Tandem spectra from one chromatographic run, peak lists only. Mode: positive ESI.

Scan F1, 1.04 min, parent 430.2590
88.1125  100
430.2560  36
311.2914  12
413.2053  5
413.3122  4

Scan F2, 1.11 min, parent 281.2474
151.0274  100
150.0257  78
149.0226  75
207.0924  13
121.0269  9
281.2448  8
57.0718  5
123.0347  5
206.0876  5
81.0721  4
109.1023  4
58.0765  4
67.0555  4
263.2342  3
119.0843  3
205.0838  3

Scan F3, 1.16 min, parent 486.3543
486.3538  100
88.1116  40
415.3584  30
433.3656  29
451.3806  18
399.2544  11
469.3841  10
383.1073  8
260.1636  4
184.0709  3
301.2579  3
451.3986  2
173.1300  2
121.1037  2
451.3438  2

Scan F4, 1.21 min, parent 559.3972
559.3956  100
500.2244  27
387.1927  9
162.9544  5
499.2216  5
331.1284  4
473.2640  3
104.1064  2
86.0970  1
557.4803  1

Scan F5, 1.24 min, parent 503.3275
503.3301  100
362.2780  40
447.1658  29
361.2766  20
184.0719  15
485.3973  10
467.3868  9
421.2322  8
59.0632  8
485.2842  6
450.3712  5
371.2887  5
204.1779  4
95.0841  4
271.1682  4
420.9690  4
421.2499  4
172.1133  3

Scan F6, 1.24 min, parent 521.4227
184.0724  100
185.0751  27
503.3312  24
104.1067  11
124.9990  5

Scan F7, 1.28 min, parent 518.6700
459.2338  100
483.3703  79
184.0712  73
457.2301  65
455.1924  47
501.4061  35
500.3781  21
483.3119  21
458.2356  13
373.2878  12
124.9981  11
60.0803  10
104.1085  10
159.0602  8
516.3163  7

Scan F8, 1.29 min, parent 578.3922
520.3408  100
578.3975  15
184.0727  15
502.3265  5

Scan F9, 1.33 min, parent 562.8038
562.8069  100
184.0744  68
104.1065  32
526.3284  18
479.1867  14
503.1870  13
203.0082  11
507.2315  11
343.1962  9
497.1930  8
262.0827  7
542.3203  7
337.2804  6
319.1944  6
124.9991  6
558.2835  5
550.3223  5
503.4038  5

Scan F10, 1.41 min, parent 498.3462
498.3461  100
184.0725  63
185.0759  28
186.0770  21
480.3343  4
124.9990  3

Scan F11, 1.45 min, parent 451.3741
433.3657  100
415.3561  73
350.1687  23
321.2746  12
391.3563  11
419.3114  9
387.3156  9
305.2479  8
299.2610  8
410.1873  7
405.3738  7
303.2379  6
159.1152  6
109.1028  5
85.0305  4
395.0972  3
184.0714  3

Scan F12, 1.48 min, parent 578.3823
520.3390  100
518.3229  90
578.3898  46
459.2488  22
184.0725  17
313.2723  8
502.3298  7
146.9805  5
104.1065  4

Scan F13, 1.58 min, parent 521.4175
521.4200  100
184.0727  34
503.4089  20
462.2565  15
503.3320  11
185.0765  11
104.1064  9
461.2575  7
459.2514  6
485.3997  6
313.2741  5
457.4043  5
391.3594  4
467.3886  4
375.3626  3
223.1661  2
86.0978  2
475.4107  2

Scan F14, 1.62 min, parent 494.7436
184.0722  100
416.3643  43
434.3737  27
476.3822  21
417.3700  20
191.1424  9
136.9310  8
464.2659  7
431.1778  7
124.9993  4

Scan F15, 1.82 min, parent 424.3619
407.3353  100
239.1489  18
407.2601  15
323.1860  14
304.2207  13
322.2247  9
133.0842  8
89.0611  8
177.1122  6
155.0072  6
389.2698  4
364.2841  4
303.2172  4

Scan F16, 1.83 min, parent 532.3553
473.2638  100
327.2893  30
146.9808  23
104.1065  4
530.6248  3

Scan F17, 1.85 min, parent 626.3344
544.3392  100
104.1071  83
626.3413  71
485.2646  42
463.2223  30
105.1105  14
566.3197  12

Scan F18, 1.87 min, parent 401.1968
401.1970  100
319.1942  15
341.1869  8
341.0959  5
337.2034  3
359.1847  2
299.1890  1
343.1928  1
281.1747  1
284.2609  1
85.0296  1

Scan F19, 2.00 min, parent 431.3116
431.3130  100
413.3403  24
403.3569  5
312.2996  3
385.3463  3
371.2213  2
395.3269  1
279.2399  1
305.2480  1
147.1148  1
195.1149  1
389.3446  1
357.2749  1
227.1780  1
119.0839  1

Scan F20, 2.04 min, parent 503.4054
503.4089  100
444.2578  51
467.3886  19
485.3985  14
443.2450  11
443.3468  9
457.4027  6
460.2589  4
355.2596  3
340.3057  3
161.1326  3
147.0769  3
486.2933  3
443.2631  2
359.3024  2
273.2197  2
247.2239  2
104.1073  2

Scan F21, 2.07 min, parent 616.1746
616.1769  100
557.1630  12
337.2321  3
534.3412  3
513.1877  2
338.2383  2
599.4660  1
475.2715  1
469.3571  1
557.2979  1
581.3992  1
433.2990  1
343.1762  1
453.3601  1
556.3420  1
498.1350  1
533.3328  1
555.3837  1

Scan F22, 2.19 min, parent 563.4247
563.4269  100
504.2555  18
283.1877  7
339.2490  6
162.9554  3
503.2546  3
545.4215  2
301.2116  1
342.3101  1
503.2953  1
545.4508  1
343.2201  1
561.5121  1

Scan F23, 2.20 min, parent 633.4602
573.4158  100
633.4554  80
591.4271  16
573.3454  7
377.1970  4

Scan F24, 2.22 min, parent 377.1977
295.1943  100
313.2050  38
377.1976  28
336.2186  5
331.2165  4

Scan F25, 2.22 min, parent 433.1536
433.1545  100
415.3561  48
377.0895  18
335.1808  14
392.1731  13
321.0281  10
244.9986  9
410.1866  6
279.1155  4
147.1145  4
351.1980  3
223.0480  3
310.1706  2
163.0125  2
147.0200  2
133.0967  2
131.0870  2
415.3155  2

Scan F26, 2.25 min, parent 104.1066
104.1080  100
60.0835  36
58.0667  32
59.0763  9

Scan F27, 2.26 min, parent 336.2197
295.1938  100
313.2043  40
331.2145  5

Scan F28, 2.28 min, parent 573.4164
573.4164  100
453.1848  18
555.4379  8
471.1979  6
513.3297  4
537.4263  2
471.2242  2
513.2192  2
571.5850  2
513.2463  2
261.0432  1
531.3482  1
312.2959  1
184.0799  1
387.3206  1
543.3563  1
531.2555  1
519.4227  1

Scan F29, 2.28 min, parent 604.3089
546.3553  100
604.3115  96
487.2813  40
341.3050  9
146.9808  8

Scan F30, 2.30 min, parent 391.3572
391.3562  100
149.0227  83
167.0322  13
321.2823  6
279.1574  5
71.0878  4
95.0854  4
67.0554  4
249.2576  4
123.1166  4
81.0702  4
57.0726  3
293.2485  3
121.0285  3
265.2171  3

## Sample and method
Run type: pooled QC
Method: QTOF positive mode
Project: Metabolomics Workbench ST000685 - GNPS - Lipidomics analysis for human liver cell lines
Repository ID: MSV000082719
